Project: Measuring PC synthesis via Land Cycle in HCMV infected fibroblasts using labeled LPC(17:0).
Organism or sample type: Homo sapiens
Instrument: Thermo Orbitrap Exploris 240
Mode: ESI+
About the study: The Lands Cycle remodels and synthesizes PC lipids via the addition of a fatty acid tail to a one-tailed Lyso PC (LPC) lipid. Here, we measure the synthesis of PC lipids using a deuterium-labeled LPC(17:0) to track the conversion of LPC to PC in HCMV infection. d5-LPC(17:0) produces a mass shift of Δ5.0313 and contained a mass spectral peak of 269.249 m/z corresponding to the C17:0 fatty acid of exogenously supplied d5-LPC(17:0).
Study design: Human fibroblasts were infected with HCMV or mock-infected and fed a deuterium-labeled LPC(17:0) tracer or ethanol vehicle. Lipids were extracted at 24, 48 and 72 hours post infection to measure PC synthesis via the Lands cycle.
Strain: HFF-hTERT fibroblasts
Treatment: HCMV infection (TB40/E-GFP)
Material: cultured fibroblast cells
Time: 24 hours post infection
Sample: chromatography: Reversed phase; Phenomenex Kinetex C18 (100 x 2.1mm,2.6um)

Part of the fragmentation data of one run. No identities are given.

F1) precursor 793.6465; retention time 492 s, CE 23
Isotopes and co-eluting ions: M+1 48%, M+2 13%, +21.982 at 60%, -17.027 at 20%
m/z (Th)	Int.
184.0732	100
793.6464	24

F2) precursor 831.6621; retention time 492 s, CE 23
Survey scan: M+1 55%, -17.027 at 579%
m/z (Th)	Int.
184.0733	100
831.6624	24
355.0697	2

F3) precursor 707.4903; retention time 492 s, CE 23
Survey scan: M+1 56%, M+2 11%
m/z (Th)	Int.
184.0732	100
663.4512	58
566.5611	34
607.3925	33
185.0765	15
169.9106	13
142.8747	12
292.9483	12
701.6932	12
147.9080	10
89.1175	10

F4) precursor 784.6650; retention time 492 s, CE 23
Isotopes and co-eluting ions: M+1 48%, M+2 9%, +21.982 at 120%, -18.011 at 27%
m/z (Th)	Int.
184.0732	100
725.5057	18
601.5145	9
264.2685	9
604.6013	7
146.9819	5
643.5624	5
766.6556	4
86.0964	3
579.5311	3
586.5920	2
207.9977	2
185.0769	2

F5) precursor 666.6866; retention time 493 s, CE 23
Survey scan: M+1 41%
m/z (Th)	Int.
610.3997	100
565.5661	60
554.3373	58
553.3338	39
609.3969	29
102.1276	17
498.2759	14
497.2714	13
611.4033	8
552.3303	7
281.2958	6
281.2671	6
309.3257	6
299.3057	5

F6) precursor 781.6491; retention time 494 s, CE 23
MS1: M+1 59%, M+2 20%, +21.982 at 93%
m/z (Th)	Int.
184.0730	100
781.6439	27
185.0768	6
186.0775	2
390.3077	2
389.3044	2

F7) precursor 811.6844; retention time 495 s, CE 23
m/z (Th)	Int.
184.0733	100
752.5264	32
628.5347	16
631.6202	7
793.6729	6
264.2686	6
146.9818	6
86.0965	4
265.2719	4
606.5540	3
627.5309	3
751.5223	3
613.6103	3
207.9981	3

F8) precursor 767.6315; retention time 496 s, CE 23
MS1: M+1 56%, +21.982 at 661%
m/z (Th)	Int.
184.0731	100
767.6314	29

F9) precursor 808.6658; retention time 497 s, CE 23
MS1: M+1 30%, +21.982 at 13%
m/z (Th)	Int.
184.0732	100
808.6631	25
185.0769	11
749.5051	6
750.5780	4
625.5157	4
509.3837	3

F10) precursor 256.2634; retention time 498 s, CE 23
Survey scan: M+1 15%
m/z (Th)	Int.
256.2632	100

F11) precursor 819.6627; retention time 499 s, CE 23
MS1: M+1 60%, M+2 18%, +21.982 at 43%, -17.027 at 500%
m/z (Th)	Int.
184.0732	100
819.6597	23
760.5329	4
634.5812	2

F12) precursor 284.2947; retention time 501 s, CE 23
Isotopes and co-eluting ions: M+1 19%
m/z (Th)	Int.
284.2945	100

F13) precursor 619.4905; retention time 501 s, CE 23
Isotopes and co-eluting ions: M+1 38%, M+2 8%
m/z (Th)	Int.
619.4893	100

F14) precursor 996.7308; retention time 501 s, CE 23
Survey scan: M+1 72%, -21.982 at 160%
m/z (Th)	Int.
996.7310	100
619.4946	1

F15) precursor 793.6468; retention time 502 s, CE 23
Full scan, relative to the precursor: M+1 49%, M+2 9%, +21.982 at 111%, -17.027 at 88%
m/z (Th)	Int.
184.0732	100
793.6532	22

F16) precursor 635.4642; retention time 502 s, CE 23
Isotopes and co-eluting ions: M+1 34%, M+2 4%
m/z (Th)	Int.
635.4552	100
354.3367	23
380.3528	19
228.9652	17
527.6278	12
502.5690	11
84.9865	9
386.1261	9
371.2641	9
133.0196	9

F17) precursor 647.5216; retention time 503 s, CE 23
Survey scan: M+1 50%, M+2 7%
m/z (Th)	Int.
647.5209	100

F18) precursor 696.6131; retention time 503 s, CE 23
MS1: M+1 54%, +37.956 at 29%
m/z (Th)	Int.
100.1121	100
228.9624	91
173.1788	56
284.2013	51
195.8101	43

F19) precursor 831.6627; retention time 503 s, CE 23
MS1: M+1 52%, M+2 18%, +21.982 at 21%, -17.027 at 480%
m/z (Th)	Int.
184.0733	100
831.6611	29
355.0704	6
772.5764	2
651.6467	2

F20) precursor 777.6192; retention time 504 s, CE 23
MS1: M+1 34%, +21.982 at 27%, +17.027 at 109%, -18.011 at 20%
m/z (Th)	Int.
184.0733	100
653.6029	15
185.0768	12
592.5386	3
186.0777	3

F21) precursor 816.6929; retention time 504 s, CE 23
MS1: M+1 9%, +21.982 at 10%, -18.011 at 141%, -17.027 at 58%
m/z (Th)	Int.
184.0731	100
185.0767	25
186.0775	15
631.5625	4
757.5698	3

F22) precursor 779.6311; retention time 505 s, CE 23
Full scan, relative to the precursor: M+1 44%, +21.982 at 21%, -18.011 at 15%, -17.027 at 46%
m/z (Th)	Int.
184.0731	100
779.6308	24

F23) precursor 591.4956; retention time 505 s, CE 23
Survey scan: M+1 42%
m/z (Th)	Int.
591.4979	100
335.2557	1

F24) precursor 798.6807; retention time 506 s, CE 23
m/z (Th)	Int.
184.0732	100
739.5212	6
657.5792	5
207.9982	4
615.5259	3
618.6171	3
264.2682	3
185.0766	2

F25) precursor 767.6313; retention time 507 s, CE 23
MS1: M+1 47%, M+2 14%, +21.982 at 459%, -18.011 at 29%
m/z (Th)	Int.
184.0732	100
767.6323	30

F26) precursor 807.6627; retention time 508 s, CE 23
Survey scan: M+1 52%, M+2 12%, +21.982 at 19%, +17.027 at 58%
m/z (Th)	Int.
184.0732	100
807.6646	28
278.2841	6
627.6268	3
279.2875	3

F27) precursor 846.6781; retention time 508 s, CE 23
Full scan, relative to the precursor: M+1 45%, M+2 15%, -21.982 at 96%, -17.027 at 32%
m/z (Th)	Int.
846.6777	100
184.0733	11
661.6125	4
550.3488	2
787.5587	1
185.0771	1

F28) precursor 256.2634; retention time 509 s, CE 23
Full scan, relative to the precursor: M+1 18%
m/z (Th)	Int.
256.2632	100

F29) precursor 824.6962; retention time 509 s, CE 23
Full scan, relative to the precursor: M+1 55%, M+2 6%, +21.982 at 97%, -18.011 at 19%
m/z (Th)	Int.
184.0733	100
765.5355	37
641.5462	19
278.2842	15
644.6326	14
683.5949	13
626.6229	7
806.6849	7
146.9819	6
766.5416	4
619.5593	3
228.9635	3
639.5305	3
264.2678	3

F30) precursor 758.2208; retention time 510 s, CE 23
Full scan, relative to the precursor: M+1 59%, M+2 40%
m/z (Th)	Int.
299.0614	100
429.0881	64
503.1070	55
184.0732	53
415.0362	45
355.0696	41
281.0507	37
359.0282	36
221.0842	18
239.0946	17
341.0175	12
149.0448	11
225.0428	11
295.1029	10
